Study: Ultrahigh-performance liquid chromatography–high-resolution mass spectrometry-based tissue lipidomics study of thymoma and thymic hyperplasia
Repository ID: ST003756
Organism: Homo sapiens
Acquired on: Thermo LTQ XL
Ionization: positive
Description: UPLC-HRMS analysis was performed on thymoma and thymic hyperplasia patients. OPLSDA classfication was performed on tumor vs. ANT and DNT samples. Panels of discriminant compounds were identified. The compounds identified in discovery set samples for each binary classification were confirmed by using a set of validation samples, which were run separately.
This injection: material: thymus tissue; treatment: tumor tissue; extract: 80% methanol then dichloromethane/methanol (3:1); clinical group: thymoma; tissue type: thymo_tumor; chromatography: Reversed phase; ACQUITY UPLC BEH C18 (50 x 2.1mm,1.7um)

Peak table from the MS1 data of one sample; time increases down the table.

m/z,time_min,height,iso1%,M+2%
782.404,6.43,6.0e4,104,-
782.751,6.43,4.7e4,70,-
782.770,6.43,4.6e4,-,-
783.331,6.43,2.2e4,-,-
783.211,6.43,2.1e4,-,-
782.974,6.43,2.0e4,84,-
782.186,6.43,1.9e4,-,-
315.577,6.43,1.7e4,-,-
783.896,6.43,1.7e4,-,-
817.553,6.43,1.4e4,-,-
785.413,6.43,1.4e4,-,-
200.004,6.45,5.7e4,-,-
792.590,6.45,5.6e4,-,-
966.449,6.45,2.5e4,-,-
783.811,6.45,2.0e4,-,-
176.797,6.45,2.0e4,-,-
807.070,6.45,1.7e4,-,-
176.685,6.45,1.7e4,-,-
198.986,6.45,1.7e4,-,-
782.477,6.46,1.2e5,46,-
812.595,6.46,7.6e4,-,-
783.678,6.46,4.9e4,-,-
704.557,6.46,4.3e4,-,-
202.400,6.46,2.7e4,-,-
703.504,6.46,2.1e4,-,-
198.205,6.46,1.6e4,-,-
767.577,6.46,1.3e4,-,-
732.638,6.47,3.6e4,-,-
732.468,6.47,3.4e4,-,-
198.857,6.47,3.0e4,-,-
703.654,6.47,2.9e4,-,-
703.491,6.47,2.6e4,-,-
768.554,6.47,1.6e4,-,-
198.979,6.47,1.4e4,-,-
200.002,6.49,4.5e4,-,-
189.238,6.49,1.6e4,-,-
732.534,6.50,1.1e5,-,-
732.582,6.50,9.7e4,49,-
928.590,6.50,9.3e4,52,-
884.614,6.50,6.8e4,68,-
754.575,6.50,3.6e4,48,-
732.478,6.50,2.7e4,-,-
808.391,6.50,2.1e4,-,-
904.589,6.52,8.9e4,46,-
808.537,6.52,7.9e4,53,-
198.123,6.52,7.7e4,-,-
808.527,6.52,5.7e4,58,-
830.565,6.52,5.4e4,43,-
202.149,6.52,5.1e4,-,-
704.612,6.52,3.3e4,-,-
846.539,6.52,2.7e4,-,-
771.573,6.52,1.8e4,-,-
198.043,6.52,1.6e4,-,-
537.507,6.52,1.5e4,-,-
714.544,6.52,1.4e4,-,-
808.661,6.53,7.0e4,51,-
808.517,6.53,6.9e4,46,-
703.521,6.53,4.1e4,-,-
703.639,6.53,4.0e4,-,-
703.537,6.53,3.8e4,-,-
183.141,6.53,3.0e4,-,-
808.738,6.53,2.5e4,-,-
808.426,6.53,2.5e4,102,-
767.543,6.53,2.3e4,-,-
661.527,6.53,1.8e4,-,-
740.559,6.53,1.5e4,-,-
183.392,6.53,1.5e4,-,-
773.542,6.53,1.5e4,-,-
808.642,6.55,6.9e4,64,-
782.465,6.55,4.5e4,-,-
733.523,6.55,3.5e4,-,-
754.537,6.55,3.2e4,44,-
808.446,6.55,2.6e4,-,-
782.064,6.55,1.8e4,-,-
732.524,6.56,1.2e5,43,-
732.591,6.56,1.0e5,-,-
732.460,6.56,2.9e4,-,-
732.659,6.56,2.4e4,-,-
709.548,6.56,1.2e4,-,-
732.630,6.58,3.0e4,-,-
780.589,6.58,2.6e4,41,-
816.551,6.58,2.6e4,-,-
703.674,6.58,2.0e4,-,-
703.646,6.58,2.0e4,-,-
750.533,6.58,1.5e4,-,-
792.573,6.59,4.2e4,43,-
703.514,6.59,2.6e4,-,-
786.525,6.59,1.5e4,-,-
174.160,6.59,1.2e4,-,-
758.509,6.61,5.1e4,-,-
733.594,6.61,3.8e4,-,-
758.450,6.62,4.9e4,98,-
758.872,6.62,2.7e4,102,-
241.615,6.62,1.7e4,-,-
780.550,6.64,7.9e4,61,-
758.368,6.64,4.2e4,157,-
760.524,6.64,3.9e4,-,-
758.334,6.64,3.4e4,-,-
758.810,6.64,3.1e4,66,-
759.772,6.64,2.5e4,-,-
930.608,6.64,1.6e4,-,-
1181.746,6.64,1.5e4,-,-
758.473,6.65,1.1e5,-,-
758.651,6.65,1.0e5,50,-
758.664,6.65,1.0e5,50,-
782.522,6.65,5.8e4,-,-
758.758,6.65,3.8e4,-,-
757.568,6.65,3.2e4,-,-
758.962,6.65,3.1e4,-,-
758.825,6.65,3.1e4,-,-
758.855,6.65,3.0e4,-,-
758.901,6.65,2.9e4,75,-
192.610,6.65,2.4e4,-,-
758.229,6.65,1.8e4,-,-
874.535,6.65,1.7e4,-,-
168.684,6.65,1.2e4,-,-
189.896,6.66,4.3e4,-,-
189.770,6.66,3.4e4,-,-
759.714,6.66,3.4e4,-,-
796.523,6.66,3.3e4,52,-
758.916,6.66,2.4e4,141,-
758.200,6.66,2.3e4,-,-
759.056,6.66,2.3e4,96,-
758.296,6.66,2.3e4,135,-
758.909,6.66,2.2e4,85,-
758.155,6.66,2.0e4,-,-
839.552,6.66,2.0e4,-,-
842.520,6.66,1.9e4,-,-
758.223,6.66,1.6e4,-,-
758.978,6.66,1.5e4,131,-
283.548,6.66,1.3e4,-,-
171.240,6.66,1.3e4,-,-
758.090,6.66,1.3e4,-,-
192.732,6.66,1.2e4,-,-
189.645,6.68,9.4e4,13,-
759.509,6.68,7.6e4,-,-
168.462,6.68,6.7e4,-,-
200.006,6.68,5.0e4,-,-
168.573,6.68,4.8e4,-,-
758.951,6.68,3.3e4,-,-
759.690,6.68,3.2e4,48,-
758.309,6.68,2.8e4,129,-
758.190,6.68,2.2e4,-,-
764.675,6.68,1.8e4,-,-
758.862,6.68,1.6e4,-,-
198.200,6.68,1.6e4,-,-
171.128,6.68,1.6e4,-,-
758.143,6.68,1.3e4,-,-
759.131,6.68,1.2e4,-,-
758.260,6.69,2.8e4,142,-
759.361,6.69,2.5e4,163,-
759.753,6.69,2.4e4,-,-
758.238,6.69,2.3e4,-,-
758.927,6.69,2.3e4,83,-
758.181,6.69,1.6e4,-,-
198.119,6.71,7.9e4,-,-
782.643,6.71,5.7e4,-,-
786.609,6.71,5.1e4,-,-
759.738,6.71,3.2e4,-,-
758.286,6.71,2.4e4,130,-
758.990,6.71,2.1e4,124,-
752.542,6.71,2.1e4,-,-
198.038,6.71,1.7e4,-,-
190.907,6.71,1.5e4,-,-
762.013,6.71,1.2e4,-,-
774.542,6.72,1.0e5,59,-
758.466,6.72,8.0e4,48,-
759.647,6.72,6.4e4,-,-
758.379,6.72,5.4e4,99,-
758.893,6.72,3.6e4,-,-
966.457,6.72,2.6e4,-,-
618.537,6.72,2.2e4,-,-
760.505,6.72,2.2e4,98,-
758.245,6.72,2.0e4,-,-
759.096,6.72,1.9e4,-,-
805.554,6.72,1.9e4,-,-
760.720,6.72,1.5e4,-,-
759.520,6.74,6.2e4,-,-
758.802,6.74,3.8e4,-,-
710.512,6.74,3.4e4,-,-
429.541,6.74,3.1e4,-,-
682.562,6.74,2.8e4,-,-
759.450,6.74,2.8e4,98,-
758.845,6.74,2.7e4,82,-
758.213,6.74,2.4e4,-,-
241.618,6.74,1.7e4,-,-
793.567,6.74,1.7e4,-,-
282.279,6.74,1.6e4,-,-
315.582,6.74,1.5e4,-,-
777.542,6.74,1.5e4,143,-
524.618,6.74,1.4e4,-,-
759.676,6.75,3.8e4,-,-
782.677,6.75,2.9e4,-,-
782.461,6.75,2.9e4,-,-
758.882,6.75,2.8e4,-,-
758.967,6.75,1.8e4,-,-
723.516,6.75,1.1e4,-,-
784.650,6.77,7.6e4,-,-
784.511,6.77,6.7e4,-,-
742.575,6.77,3.3e4,-,-
